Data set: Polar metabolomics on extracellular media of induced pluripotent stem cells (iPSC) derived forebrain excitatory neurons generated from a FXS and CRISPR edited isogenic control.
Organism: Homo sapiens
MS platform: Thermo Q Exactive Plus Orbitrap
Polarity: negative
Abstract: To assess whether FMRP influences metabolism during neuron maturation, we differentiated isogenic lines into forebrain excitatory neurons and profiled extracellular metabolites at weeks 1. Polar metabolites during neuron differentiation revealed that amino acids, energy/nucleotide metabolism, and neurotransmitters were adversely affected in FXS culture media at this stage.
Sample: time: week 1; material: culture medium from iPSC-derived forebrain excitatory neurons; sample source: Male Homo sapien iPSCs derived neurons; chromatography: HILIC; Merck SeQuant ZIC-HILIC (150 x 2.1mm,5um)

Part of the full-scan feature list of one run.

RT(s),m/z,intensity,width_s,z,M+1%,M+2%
8,185.070,4.1e4,6,-,-,-
9,133.991,4.2e4,13,-,-,-
9,162.041,3.9e4,6,-,-,-
9,174.049,3.8e4,6,-,-,-
9,90.970,3.2e4,7,-,-,-
11,123.038,4.8e4,6,-,-,-
11,91.012,3.5e4,9,-,-,-
11,137.939,3.4e4,6,-,-,-
12,109.051,7.9e4,38,-,-,-
12,130.929,4.4e4,15,-,-,-
12,204.052,4.3e4,12,-,-,-
12,124.970,4.2e4,10,-,-,-
14,171.102,5.1e4,9,-,-,-
14,165.018,5.0e4,7,-,-,-
15,217.109,4.6e4,6,-,-,-
17,154.025,4.8e4,19,-,-,-
17,144.044,4.3e4,7,-,-,-
17,165.030,4.1e4,9,-,-,-
17,163.025,3.9e4,9,-,-,-
17,108.027,3.8e4,19,-,-,-
17,106.004,3.8e4,6,-,-,-
17,148.014,3.4e4,25,-,-,-
18,106.037,9.3e4,19,-,-,-
18,121.003,7.0e4,16,-,-,-
18,112.003,5.9e4,35,-,-,-
18,205.109,5.7e4,6,-,-,-
18,182.056,5.2e4,22,-,-,-
18,107.031,5.1e4,26,-,-,-
18,96.032,5.1e4,6,-,-,-
18,221.068,5.0e4,7,-,-,-
18,173.065,4.6e4,13,-,-,-
18,85.003,4.6e4,17,-,-,-
18,136.998,4.0e4,7,-,-,-
18,106.075,4.0e4,13,-,-,-
18,153.041,3.8e4,6,-,-,-
20,151.039,3.9e4,10,-,-,-
21,95.979,5.5e4,13,-,-,-
22,135.044,6.5e4,10,-,-,-
22,141.020,6.0e4,15,-,-,-
22,188.065,4.7e4,9,-,-,-
